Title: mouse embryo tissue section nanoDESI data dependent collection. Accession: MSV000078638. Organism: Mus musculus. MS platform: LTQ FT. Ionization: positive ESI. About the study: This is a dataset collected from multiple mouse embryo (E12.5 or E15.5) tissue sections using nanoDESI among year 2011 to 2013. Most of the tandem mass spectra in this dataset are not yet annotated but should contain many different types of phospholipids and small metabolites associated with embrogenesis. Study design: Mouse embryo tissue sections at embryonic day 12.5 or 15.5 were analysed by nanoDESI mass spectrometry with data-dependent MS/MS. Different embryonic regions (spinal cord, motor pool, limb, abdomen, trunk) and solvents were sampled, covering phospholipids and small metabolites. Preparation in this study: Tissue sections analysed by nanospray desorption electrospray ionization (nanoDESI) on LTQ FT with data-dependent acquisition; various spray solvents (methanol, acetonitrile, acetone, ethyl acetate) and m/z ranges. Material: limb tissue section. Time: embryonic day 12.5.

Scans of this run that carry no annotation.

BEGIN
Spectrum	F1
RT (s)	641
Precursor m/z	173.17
#|m/z|height [%]
1|60.0579|3
2|69.9048|7
3|72.0545|5
4|73.0313|1
5|82.9467|2
6|84.9078|2
7|86.0691|1
8|103.1276|10
9|115.0334|22
10|115.9708|3
11|139.9990|6
12|141.9989|1
13|143.0556|2
14|153.9827|11
15|156.0756|100
END

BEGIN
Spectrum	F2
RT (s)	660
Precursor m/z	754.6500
#|m/z|height [%]
1|549.5541|3
2|550.5039|1
3|570.2861|1
4|571.5427|28
5|572.6066|9
6|619.7175|1
7|693.6932|2
8|694.5946|8
9|695.4726|100
10|696.4557|21
END

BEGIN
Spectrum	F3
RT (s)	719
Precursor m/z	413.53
#|m/z|height [%]
1|170.9914|9
2|189.0921|12
3|301.2372|100
4|302.3082|18
5|340.1302|1
6|353.1035|1
7|368.0945|1
8|381.2816|5
9|382.3754|2
10|395.2828|3
11|396.4048|1
END

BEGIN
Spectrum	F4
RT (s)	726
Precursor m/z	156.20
#|m/z|height [%]
1|72.0522|2
2|72.9622|2
3|85.0790|18
4|96.9331|5
5|110.0504|10
6|112.0419|100
7|113.0852|6
8|125.0981|1
9|137.1504|6
10|139.0520|1
END

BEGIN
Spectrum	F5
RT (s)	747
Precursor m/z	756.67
#|m/z|height [%]
1|441.2982|2
2|500.4758|1
3|550.7922|1
4|551.5565|6
5|552.6560|1
6|571.6046|2
7|572.7094|9
8|573.5222|24
9|574.5721|7
10|695.5353|3
11|696.6018|39
12|697.4947|100
13|698.4563|22
END

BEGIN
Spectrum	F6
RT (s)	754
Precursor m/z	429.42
#|m/z|height [%]
1|165.1370|11
2|184.1615|6
3|215.1328|6
4|295.1677|11
5|298.1880|9
6|309.1244|12
7|311.3570|19
8|316.9705|15
9|339.0775|14
10|341.4060|10
11|348.3626|10
12|351.2762|7
13|361.2019|9
14|382.3832|8
15|383.0623|9
16|384.0721|13
17|387.3721|100
18|388.1977|23
19|397.0516|15
20|398.6900|11
21|399.9746|6
22|411.2829|14
END

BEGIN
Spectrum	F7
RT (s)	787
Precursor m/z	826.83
#|m/z|height [%]
1|413.3124|1
2|435.4080|4
3|504.2357|1
4|544.5805|2
5|571.1458|4
6|571.9202|2
7|572.5627|2
8|597.5123|1
9|642.3843|2
10|643.4250|6
11|644.2802|2
12|685.1847|2
13|757.4575|7
14|758.5253|3
15|759.6066|1
16|765.6556|14
17|766.5079|54
18|767.4241|100
19|768.4241|37
20|782.2896|1
21|783.5692|3
22|795.7222|2
END

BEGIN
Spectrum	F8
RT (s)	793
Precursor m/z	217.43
#|m/z|height [%]
1|72.0997|6
2|84.9765|92
3|91.0865|6
4|105.9278|8
5|112.0830|12
6|130.1588|6
7|140.9920|6
8|143.1655|6
9|144.1465|4
10|150.1012|5
11|157.1993|14
12|158.1709|11
13|159.0966|100
14|161.1213|4
15|169.0629|4
16|172.1667|13
17|173.1825|6
18|185.1521|9
19|187.9476|7
20|199.1294|15
21|200.1040|89
22|201.1368|28
END

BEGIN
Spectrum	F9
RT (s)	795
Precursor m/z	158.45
#|m/z|height [%]
1|57.9559|2
2|69.9405|2
3|72.0379|14
4|84.0313|5
5|89.0175|100
6|89.9674|2
7|90.9447|11
8|113.9470|2
9|141.1855|7
END

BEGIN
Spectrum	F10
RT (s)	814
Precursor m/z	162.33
#|m/z|height [%]
1|60.0670|100
2|60.9678|5
3|85.0137|9
4|100.9259|2
5|102.0744|36
6|102.9588|98
7|104.0370|5
8|130.0069|1
END

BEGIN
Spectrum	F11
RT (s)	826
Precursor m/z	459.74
#|m/z|height [%]
1|216.9162|9
2|235.1627|18
3|273.1782|11
4|287.2133|8
5|313.3320|8
6|347.2254|12
7|348.2209|12
8|363.3464|8
9|371.3780|24
10|391.0222|100
11|399.3094|14
12|401.3128|43
13|413.3418|21
14|414.2010|12
15|417.4803|15
16|426.6724|9
17|427.4217|11
18|429.4229|9
19|431.4533|9
20|439.4910|13
21|440.9946|11
22|442.2530|12
END

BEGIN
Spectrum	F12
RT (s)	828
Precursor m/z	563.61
#|m/z|height [%]
1|282.3371|20
2|387.3804|18
3|410.3232|19
4|429.3219|17
5|451.0732|29
6|465.4708|19
7|487.4829|29
8|490.7348|16
9|501.5746|27
10|502.6736|34
11|503.6109|100
12|504.4751|27
13|505.4764|85
14|506.4121|17
15|517.0917|16
16|518.2610|21
17|530.6023|17
18|531.3297|17
19|533.9213|21
20|544.6701|31
21|545.7867|24
22|546.4053|31
END

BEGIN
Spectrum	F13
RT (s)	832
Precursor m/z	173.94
#|m/z|height [%]
1|70.0259|3
2|72.0233|15
3|84.1032|6
4|88.0861|1
5|97.9458|2
6|103.0379|6
7|105.1382|20
8|115.0997|12
9|116.0226|3
10|117.1456|2
11|124.9604|2
12|127.0221|5
13|128.1246|4
14|129.0418|4
15|131.1489|8
16|141.0970|3
17|142.9990|13
18|144.1071|10
19|145.1731|1
20|147.1855|1
21|155.0113|2
22|156.2025|100
END

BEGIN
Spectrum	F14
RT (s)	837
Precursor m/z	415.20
#|m/z|height [%]
1|171.0245|10
2|172.0960|6
3|189.1235|11
4|190.0584|8
5|218.0050|5
6|225.1040|5
7|273.1744|4
8|293.3030|5
9|301.2270|50
10|302.3031|100
11|303.2923|5
12|304.1722|4
13|305.2631|4
14|325.2642|6
15|331.0355|3
16|346.1922|3
17|353.3056|8
18|371.3013|7
19|373.3203|9
20|382.3454|5
21|383.4449|3
22|397.3664|21
END

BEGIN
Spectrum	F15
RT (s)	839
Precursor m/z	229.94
#|m/z|height [%]
1|83.0523|6
2|108.1009|5
3|111.0175|12
4|125.0505|100
5|127.1309|8
6|138.8848|15
7|142.1557|7
8|153.0287|3
9|155.0463|22
10|165.8773|4
11|167.0288|9
12|169.0928|6
13|170.0593|14
14|171.0698|17
15|183.9404|23
16|184.9596|16
17|197.1081|14
18|198.0999|17
19|211.2155|16
20|212.2605|30
21|213.1941|22
22|215.1669|9
END

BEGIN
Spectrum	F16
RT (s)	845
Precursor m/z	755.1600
#|m/z|height [%]
1|549.5684|3
2|550.6899|1
3|571.4733|29
4|572.5333|11
5|694.5500|8
6|695.4792|100
7|696.4880|33
8|753.5826|37
END

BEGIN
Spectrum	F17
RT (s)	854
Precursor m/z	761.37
#|m/z|height [%]
1|478.3404|26
2|479.1570|11
3|493.2011|10
4|496.3493|12
5|503.4927|17
6|504.5148|28
7|505.5438|18
8|506.3589|12
9|518.4835|10
10|522.2787|18
11|531.5562|11
12|532.5126|9
13|619.5132|17
14|631.5018|11
15|700.4584|26
16|701.4743|100
17|717.4421|56
18|718.5537|17
19|722.9916|9
20|725.8645|13
21|728.4327|20
22|729.4883|62
END

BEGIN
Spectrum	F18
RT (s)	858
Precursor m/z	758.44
#|m/z|height [%]
1|478.4716|1
2|552.6143|2
3|573.4966|3
4|574.5428|14
5|575.6053|2
6|698.4164|100
7|699.4674|11
END

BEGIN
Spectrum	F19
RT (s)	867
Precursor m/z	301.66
#|m/z|height [%]
1|110.9875|6
2|151.0789|5
3|155.0911|5
4|167.1163|6
5|171.1309|5
6|181.0473|11
7|197.0493|14
8|211.1344|7
9|215.1539|6
10|225.2878|4
11|233.0317|5
12|240.2751|100
13|243.0044|24
14|245.2022|6
15|255.1920|33
16|256.0907|6
17|257.1756|11
18|269.1318|18
19|270.2234|7
20|271.2437|4
21|283.2646|14
22|285.1669|5
END

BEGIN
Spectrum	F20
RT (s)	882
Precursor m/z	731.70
#|m/z|height [%]
1|447.4330|8
2|475.4171|16
3|476.3550|10
4|503.5819|9
5|508.7032|9
6|547.4283|21
7|549.3904|20
8|573.5400|9
9|607.3500|16
10|641.5251|7
11|662.8517|10
12|663.4805|100
13|670.9342|39
14|671.5490|65
15|672.4823|53
16|673.3355|59
17|684.7643|8
18|698.3846|15
19|699.5106|40
20|700.5540|10
21|712.9233|8
22|713.6213|12
END

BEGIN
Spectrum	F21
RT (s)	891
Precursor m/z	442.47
#|m/z|height [%]
1|171.0614|2
2|311.2491|2
3|315.1163|34
4|316.3326|5
5|369.4485|2
6|371.2900|2
7|377.9116|2
8|381.3432|2
9|385.2677|2
10|397.1250|2
11|399.2105|100
12|400.2440|18
13|409.4658|2
14|411.4327|3
15|413.2655|17
16|414.4637|3
17|415.3777|4
18|423.1467|1
19|424.3076|4
20|425.4074|2
21|427.3979|3
22|428.3897|1
END

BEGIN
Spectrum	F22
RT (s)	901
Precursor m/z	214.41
#|m/z|height [%]
1|84.0158|21
2|85.0521|13
3|112.0054|14
4|116.1530|8
5|127.0407|16
6|129.1090|37
7|140.1849|17
8|154.0902|27
9|155.0908|41
10|163.9435|15
11|169.0116|49
12|170.1851|21
13|171.0828|16
14|181.0742|20
15|182.0732|31
16|183.1174|37
17|184.0880|16
18|187.1374|19
19|196.0131|93
20|196.9701|100
21|198.0723|49
22|198.9971|10
END

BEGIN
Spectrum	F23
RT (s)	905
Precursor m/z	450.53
#|m/z|height [%]
1|199.1064|42
2|293.2454|33
3|319.3090|33
4|321.2404|27
5|335.2720|43
6|337.2397|75
7|361.1905|28
8|377.1252|35
9|389.4612|65
10|390.8123|47
11|391.4560|80
12|392.1290|25
13|393.0202|54
14|403.3724|26
15|404.0778|41
16|405.2591|47
17|407.3968|26
18|417.2206|83
19|419.4532|100
20|431.3469|27
21|432.4958|25
22|433.3607|61
END

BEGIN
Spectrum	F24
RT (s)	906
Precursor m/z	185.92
#|m/z|height [%]
1|68.9515|4
2|80.9631|4
3|84.1133|4
4|84.9225|3
5|87.0870|8
6|109.1112|5
7|111.0718|11
8|123.0904|3
9|124.9634|18
10|126.0751|27
11|127.0783|9
12|139.1245|5
13|140.1415|5
14|141.0824|14
15|142.0326|6
16|143.1029|8
17|153.0008|53
18|154.0807|11
19|157.0074|16
20|167.0266|69
21|168.0598|100
22|169.2135|6
END

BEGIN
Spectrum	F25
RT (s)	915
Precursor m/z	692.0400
#|m/z|height [%]
1|385.3476|18
2|435.5287|23
3|463.3327|19
4|544.4146|18
5|545.3572|28
6|559.5665|28
7|561.5518|19
8|571.4056|22
9|599.4161|19
10|601.6020|22
11|603.4770|23
12|631.3811|62
13|632.8102|29
14|633.5812|50
15|635.4711|44
16|637.7271|18
17|648.8912|32
18|649.6490|100
19|650.6176|21
20|659.6216|29
21|661.5103|19
22|673.2434|61
END

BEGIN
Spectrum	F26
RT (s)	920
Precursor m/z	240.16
#|m/z|height [%]
1|82.9144|3
2|111.1228|4
3|135.0548|13
4|141.0949|4
5|151.0656|4
6|153.0322|43
7|163.1492|6
8|167.0811|22
9|179.1635|6
10|181.0595|8
11|193.0990|7
12|194.9861|100
13|196.1419|9
14|196.9886|6
15|202.9099|5
16|207.1247|24
17|208.1847|6
18|209.0604|5
19|211.0866|3
20|221.0518|22
21|222.0638|5
22|223.1546|5
END

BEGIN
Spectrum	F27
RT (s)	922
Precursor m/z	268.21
#|m/z|height [%]
1|112.1280|4
2|129.1156|11
3|141.0708|4
4|163.0949|32
5|179.1505|24
6|181.0269|97
7|182.1366|7
8|195.0540|25
9|196.9426|3
10|199.8564|3
11|207.1746|6
12|209.0971|27
13|221.0557|7
14|222.2340|7
15|223.0525|100
16|224.0775|10
17|235.2024|15
18|236.2037|8
19|239.2192|4
20|249.0828|18
21|250.0606|15
22|251.0818|5
END

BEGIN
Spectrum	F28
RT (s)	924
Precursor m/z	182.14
#|m/z|height [%]
1|69.0633|3
2|107.0062|1
3|109.0636|1
4|114.1066|2
5|120.9739|3
6|122.9021|100
7|124.0056|4
8|125.0550|3
9|126.1255|2
10|135.0133|2
11|135.9949|15
12|137.0210|2
13|138.0852|3
14|139.0519|2
15|148.9731|3
16|149.9912|5
17|153.1677|1
18|154.0646|1
19|163.0131|13
20|164.0323|10
21|165.0247|60
22|167.1857|1
END

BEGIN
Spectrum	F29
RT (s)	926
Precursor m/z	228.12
#|m/z|height [%]
1|125.1072|1
2|139.1732|2
3|139.9949|3
4|141.0422|30
5|142.1187|1
6|155.0410|2
7|158.9920|2
8|167.1612|2
9|169.0587|13
10|170.0001|7
11|180.9504|4
12|182.9342|100
13|184.0197|13
14|185.1388|4
15|191.9752|1
16|195.1414|25
17|196.0887|5
18|198.8447|2
19|209.0614|10
20|210.0172|17
21|211.1189|3
22|212.2165|2
END

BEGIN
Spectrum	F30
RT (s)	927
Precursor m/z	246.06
#|m/z|height [%]
1|84.9228|71
2|127.0199|4
3|132.1026|5
4|134.1092|6
5|140.9972|16
6|157.0646|5
7|168.9032|4
8|171.1651|8
9|176.9911|9
10|184.1664|4
11|185.2186|6
12|186.1996|6
13|187.2051|100
14|199.0746|5
15|199.9889|7
16|201.0710|9
17|213.1640|16
18|214.1754|6
19|215.0923|12
20|227.0401|19
21|228.1094|15
22|228.9217|7
END

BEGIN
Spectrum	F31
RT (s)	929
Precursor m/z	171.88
#|m/z|height [%]
1|71.0990|2
2|72.0623|3
3|89.0695|4
4|95.0771|2
5|103.0114|4
6|109.9765|47
7|110.9821|31
8|111.8965|5
9|116.1397|4
10|124.0502|2
11|125.0605|7
12|126.0657|2
13|127.0048|9
14|128.0541|4
15|129.1354|5
16|139.0777|27
17|143.1157|8
18|144.0804|3
19|153.1179|100
20|154.0981|33
21|155.1378|4
22|157.1806|3
END

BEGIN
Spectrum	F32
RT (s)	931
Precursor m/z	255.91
#|m/z|height [%]
1|124.9527|25
2|127.0105|9
3|139.0592|11
4|165.0544|43
5|169.0210|21
6|179.0651|11
7|181.1109|14
8|183.0468|29
9|187.1749|19
10|195.1385|30
11|197.1641|10
12|209.0925|81
13|210.0904|23
14|211.0492|62
15|211.9665|12
16|213.0630|45
17|219.1395|15
18|223.0940|84
19|227.0432|33
20|228.0162|11
21|237.0380|100
22|238.0691|36
END

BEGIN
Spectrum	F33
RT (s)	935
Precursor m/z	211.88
#|m/z|height [%]
1|98.9155|7
2|114.0338|34
3|123.0809|35
4|125.1135|16
5|135.1508|9
6|136.1385|7
7|137.0632|8
8|139.0369|10
9|149.0122|10
10|151.1430|28
11|152.0772|8
12|153.0646|7
13|164.8847|71
14|166.1203|14
15|167.1268|93
16|168.2115|11
17|179.0514|50
18|180.0733|17
19|183.1459|17
20|193.0528|100
21|194.0848|63
22|195.0866|12
END

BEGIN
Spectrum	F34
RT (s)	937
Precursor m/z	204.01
#|m/z|height [%]
1|85.0241|15
2|112.1459|12
3|129.0794|100
4|130.1000|9
5|133.0963|3
6|134.9421|32
7|136.0811|2
8|141.0097|3
9|143.0509|3
10|145.1057|9
11|147.0306|3
12|157.0010|30
13|158.0609|9
14|159.0674|37
15|160.0640|4
16|171.0281|11
17|172.0897|5
18|175.0654|38
19|176.0189|4
20|185.0919|13
21|186.1369|9
22|187.1129|5
END

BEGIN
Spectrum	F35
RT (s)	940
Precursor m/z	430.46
#|m/z|height [%]
1|165.1420|20
2|271.2511|19
3|283.3154|18
4|299.0846|20
5|311.3839|76
6|317.2118|29
7|332.1902|22
8|333.1967|20
9|339.0953|18
10|340.1350|17
11|341.1451|28
12|363.1441|24
13|371.3362|41
14|384.0772|52
15|385.1837|53
16|387.2992|100
17|388.3313|23
18|397.2385|20
19|399.3879|40
20|411.1280|40
21|412.0490|52
22|413.1936|54
END

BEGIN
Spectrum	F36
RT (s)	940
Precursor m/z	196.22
#|m/z|height [%]
1|69.0122|13
2|72.0162|17
3|120.9183|16
4|124.9334|49
5|134.0647|17
6|135.0372|24
7|136.0624|14
8|137.0638|17
9|138.9615|41
10|148.9824|26
11|151.0904|23
12|151.9895|15
13|153.1144|18
14|163.1299|33
15|164.0480|19
16|165.0538|69
17|166.0049|24
18|167.0818|26
19|177.0688|22
20|178.0391|58
21|179.1203|100
22|180.1405|13
END

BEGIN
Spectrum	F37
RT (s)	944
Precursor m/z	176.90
#|m/z|height [%]
1|60.0019|21
2|62.9529|12
3|105.0505|10
4|107.8811|9
5|112.1182|4
6|116.0855|8
7|117.0581|20
8|118.0655|4
9|121.0537|4
10|131.0799|20
11|133.0326|17
12|134.0385|27
13|135.0846|22
14|143.9277|6
15|145.1144|7
16|148.1062|10
17|149.0729|52
18|158.0542|46
19|159.0062|100
20|160.0118|24
21|160.9859|38
22|163.2037|5
END

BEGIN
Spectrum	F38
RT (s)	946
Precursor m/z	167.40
#|m/z|height [%]
1|69.0129|7
2|76.0022|1
3|82.1066|1
4|84.1094|1
5|92.1070|2
6|98.8705|4
7|106.9984|13
8|110.9801|3
9|120.0435|100
10|121.1152|92
11|122.0063|3
12|123.0287|9
13|123.9778|2
14|125.0295|3
15|135.1055|9
16|140.1855|2
17|146.9799|1
18|148.9774|37
19|149.9518|15
END

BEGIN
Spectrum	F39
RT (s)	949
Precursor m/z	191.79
#|m/z|height [%]
1|62.9110|5
2|114.9655|1
3|122.8505|41
4|123.9482|3
5|130.1262|5
6|131.0554|5
7|133.0764|1
8|134.0849|4
9|135.1759|3
10|145.0995|5
11|146.0353|2
12|147.1415|2
13|147.9879|2
14|149.0148|3
15|150.0662|2
16|155.0782|1
17|156.0676|2
18|159.1806|6
19|161.2045|1
20|172.9648|43
21|173.9695|100
22|175.0812|33
END

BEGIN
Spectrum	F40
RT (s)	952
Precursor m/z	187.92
#|m/z|height [%]
1|82.9800|6
2|96.0405|7
3|100.0596|7
4|110.9579|21
5|114.0529|10
6|123.9554|48
7|125.0431|10
8|127.0198|8
9|130.9162|32
10|141.0541|16
11|141.8338|23
12|143.0811|15
13|144.0592|10
14|144.9209|7
15|146.1157|21
16|154.9951|70
17|156.0964|17
18|156.8042|16
19|159.0691|10
20|168.9867|88
21|170.0390|50
22|171.0745|100
END

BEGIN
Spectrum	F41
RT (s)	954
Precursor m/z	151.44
#|m/z|height [%]
1|68.9776|6
2|81.0979|5
3|82.9642|21
4|89.1122|42
5|90.8854|35
6|93.0852|7
7|95.0539|6
8|105.0276|21
9|105.9163|11
10|106.9959|80
11|109.1431|42
12|111.1130|9
13|116.9299|5
14|119.0066|9
15|120.9812|19
16|123.0934|34
17|133.0813|100
18|134.0056|99
19|135.0824|33
20|143.1746|7
21|143.9446|4
22|146.0412|4
END

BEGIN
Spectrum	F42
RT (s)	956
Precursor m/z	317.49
#|m/z|height [%]
1|142.9714|9
2|167.1256|100
3|170.0210|43
4|191.1367|8
5|197.1026|10
6|219.1709|16
7|228.0483|18
8|248.9922|13
9|254.7845|9
10|256.2278|46
11|257.0527|16
12|271.0878|50
13|272.0686|17
14|273.0468|12
15|274.2988|8
16|281.0213|11
17|282.0041|8
18|285.2246|16
19|298.1826|10
20|299.0907|79
21|300.1779|26
22|309.0276|10
END

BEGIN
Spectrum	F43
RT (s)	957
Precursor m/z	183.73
#|m/z|height [%]
1|60.0375|8
2|69.0373|1
3|70.9726|2
4|86.0051|52
5|97.0896|1
6|98.9565|1
7|105.1025|2
8|123.0303|3
9|125.0017|100
10|126.9992|1
11|137.0789|5
12|138.1547|2
13|139.1500|2
14|139.9931|2
15|141.0606|2
16|142.1367|2
17|150.9136|5
18|155.0978|2
19|156.0258|2
20|165.0234|29
21|165.9971|24
22|173.8590|2
END

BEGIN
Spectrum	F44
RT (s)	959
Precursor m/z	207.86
#|m/z|height [%]
1|123.0818|10
2|129.0838|6
3|131.1686|9
4|137.1636|12
5|146.9861|100
6|148.0482|57
7|149.0953|12
8|150.1195|8
9|161.0528|14
10|163.0926|35
11|164.1580|14
12|164.9624|8
13|170.0149|13
14|171.2029|22
15|172.1197|7
16|175.0347|40
17|176.1271|10
18|188.9147|51
19|189.9999|49
20|190.9919|21
21|193.0803|8
22|199.0198|6
END

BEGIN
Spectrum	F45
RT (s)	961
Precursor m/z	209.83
#|m/z|height [%]
1|93.0772|5
2|95.9467|7
3|111.1117|6
4|120.8578|7
5|135.0060|10
6|135.9936|5
7|139.0218|10
8|144.1252|5
9|146.1135|12
10|148.1546|4
11|150.9804|12
12|162.9811|13
13|163.9052|28
14|165.0780|10
15|166.0780|28
16|173.1311|8
17|178.0517|4
18|186.1698|6
19|190.1992|6
20|191.0159|36
21|192.1264|100
22|193.1246|54
END

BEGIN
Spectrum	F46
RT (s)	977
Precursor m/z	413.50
#|m/z|height [%]
1|170.9862|7
2|189.0802|11
3|301.1523|100
4|302.1751|17
5|320.3933|2
6|381.3068|2
7|395.0401|1
END

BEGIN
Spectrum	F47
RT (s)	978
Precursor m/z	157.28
#|m/z|height [%]
1|72.1033|4
2|85.0807|13
3|89.0749|5
4|95.0550|4
5|96.8714|6
6|109.9843|100
7|111.0153|12
8|111.9568|84
9|112.9952|7
10|114.0343|10
11|125.0623|7
12|129.0184|2
13|130.0589|1
14|138.8294|34
END

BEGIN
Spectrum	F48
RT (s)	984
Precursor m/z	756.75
#|m/z|height [%]
1|419.4775|2
2|477.4276|1
3|479.1187|1
4|495.3177|1
5|500.5488|1
6|503.4775|1
7|550.6948|2
8|551.6686|5
9|552.6694|1
10|571.5298|4
11|572.4800|11
12|573.5235|22
13|574.4639|10
14|615.0841|1
15|696.4144|58
16|697.4819|100
17|698.5148|34
18|710.3615|2
19|711.4170|2
20|722.5424|1
END

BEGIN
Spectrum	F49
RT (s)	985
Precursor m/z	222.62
#|m/z|height [%]
1|86.0860|5
2|127.0755|1
3|134.1065|1
4|153.1841|15
5|155.1048|4
6|162.9919|100
7|164.1806|4
8|165.1029|2
9|177.0220|7
10|177.9763|2
11|179.1055|11
12|191.1703|9
13|205.1972|7
14|206.1937|7
15|207.1648|1
END

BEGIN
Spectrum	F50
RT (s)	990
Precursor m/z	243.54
#|m/z|height [%]
1|82.9756|44
2|112.0883|12
3|113.0452|8
4|118.1019|23
5|126.9864|12
6|127.9860|16
7|140.9248|15
8|145.1095|81
9|155.0915|29
10|157.0995|20
11|169.1447|8
12|175.0345|57
13|175.9978|8
14|184.9113|73
15|185.9714|19
16|196.9629|39
17|198.2178|21
18|198.9974|100
19|211.0511|46
20|212.0827|11
21|225.0817|71
22|226.1487|29
END

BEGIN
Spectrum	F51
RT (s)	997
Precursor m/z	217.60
#|m/z|height [%]
1|72.0478|11
2|80.8785|7
3|84.9990|91
4|87.9001|7
5|106.0204|7
6|144.1745|8
7|146.1423|13
8|148.8534|7
9|150.0492|55
10|156.1290|23
11|156.9441|57
12|158.1303|25
13|159.0797|57
14|171.1612|35
15|180.8648|13
16|183.0533|7
17|185.0210|20
18|188.1263|13
19|189.1513|19
20|199.1175|32
21|200.1202|100
22|201.1673|27
END

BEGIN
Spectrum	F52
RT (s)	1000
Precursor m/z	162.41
#|m/z|height [%]
1|60.0314|97
2|61.0700|3
3|85.0668|8
4|102.0555|33
5|102.9992|100
6|103.9677|5
7|116.1449|2
8|144.0829|4
END

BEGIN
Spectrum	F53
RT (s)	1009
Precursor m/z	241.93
#|m/z|height [%]
1|112.0543|23
2|123.1280|8
3|151.0543|9
4|153.0804|34
5|155.0273|18
6|165.0576|7
7|166.0893|8
8|169.0076|8
9|174.9916|23
10|181.1098|43
11|195.0882|9
12|196.0404|27
13|197.1263|67
14|198.0620|8
15|205.0391|14
16|209.0695|100
17|210.1204|18
18|212.0374|8
19|213.2639|11
20|223.0813|85
21|224.1092|66
22|225.1261|23
END

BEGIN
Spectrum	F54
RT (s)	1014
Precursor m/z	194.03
#|m/z|height [%]
1|63.0314|7
2|69.0443|14
3|83.0799|10
4|104.9219|8
5|120.9705|11
6|124.9066|27
7|132.0274|15
8|133.1327|19
9|134.0947|19
10|135.0698|75
11|136.0624|12
12|137.1170|15
13|148.0407|21
14|149.0968|46
15|150.0020|22
16|157.9267|10
17|161.0425|20
18|163.1981|11
19|175.0496|100
20|175.9876|73
21|177.0985|49
22|184.1193|7
END

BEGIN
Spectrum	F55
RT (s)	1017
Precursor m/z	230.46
#|m/z|height [%]
1|82.9791|5
2|108.0346|5
3|112.0331|4
4|125.0925|15
5|126.0529|17
6|143.1016|13
7|156.2042|6
8|159.1408|5
9|161.9586|9
10|169.1664|7
11|170.1434|27
12|171.1192|7
13|182.0677|6
14|185.0790|11
15|186.0151|7
16|187.1625|10
17|189.1615|4
18|198.1421|23
19|202.1910|10
20|212.1526|100
21|213.1299|17
22|214.1117|8
END

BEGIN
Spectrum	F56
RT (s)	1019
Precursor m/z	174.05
#|m/z|height [%]
1|60.0647|32
2|82.9900|7
3|84.9500|17
4|95.0489|4
5|112.1003|4
6|113.0780|19
7|114.0681|13
8|116.0482|33
9|127.0232|9
10|129.1179|23
11|130.0615|24
12|131.1167|43
13|133.1140|4
14|140.0481|4
15|141.1051|8
16|143.0773|10
17|144.0580|15
18|145.1685|7
19|147.0659|44
20|155.1724|34
21|156.1228|100
22|158.1288|39
END

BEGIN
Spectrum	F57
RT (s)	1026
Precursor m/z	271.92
#|m/z|height [%]
1|111.0669|35
2|125.0304|6
3|135.1399|39
4|141.0840|12
5|151.0653|7
6|180.8996|31
7|185.0851|6
8|196.8538|11
9|203.1046|67
10|204.1396|9
11|211.0863|12
12|213.1231|10
13|214.0736|24
14|225.0433|100
15|226.0128|9
16|227.0062|15
17|228.0119|6
18|229.2071|6
19|239.0741|18
20|240.1793|8
21|253.0765|28
22|254.0711|17
END

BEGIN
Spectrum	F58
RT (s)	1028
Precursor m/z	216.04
#|m/z|height [%]
1|84.0119|62
2|89.9715|19
3|116.0938|8
4|123.1188|6
5|129.0778|29
6|136.0649|100
7|141.1020|55
8|153.0798|6
9|155.1218|10
10|157.1797|9
11|168.0352|6
12|169.0075|35
13|170.0859|13
14|171.1528|10
15|172.2103|8
16|179.1821|6
17|183.0603|35
18|185.1201|7
19|187.0144|9
20|197.0739|96
21|198.0890|89
22|199.0524|14
END

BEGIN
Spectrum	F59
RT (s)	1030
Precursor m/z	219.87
#|m/z|height [%]
1|91.0261|15
2|141.0063|17
3|145.0989|51
4|147.0835|11
5|149.0374|16
6|151.0166|35
7|156.9887|10
8|159.0066|42
9|161.1102|11
10|163.0812|17
11|173.0579|100
12|174.1274|9
13|175.0264|23
14|176.1340|20
15|177.1487|23
16|184.0554|9
17|188.1497|23
18|189.0654|23
19|191.0707|25
20|201.0507|73
21|202.0384|58
22|203.0801|38
END

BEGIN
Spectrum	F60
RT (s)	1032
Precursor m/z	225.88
#|m/z|height [%]
1|124.9312|14
2|137.0549|21
3|141.1113|26
4|153.1081|16
5|158.9210|67
6|165.1044|22
7|167.0897|23
8|179.0388|18
9|180.1791|30
10|181.1531|49
11|182.1375|21
12|183.0447|90
13|193.0739|43
14|194.1690|33
15|195.1413|17
16|196.0847|18
17|197.1171|17
18|199.1372|14
19|207.1404|97
20|208.1319|100
21|209.1131|37
22|210.2012|21
END
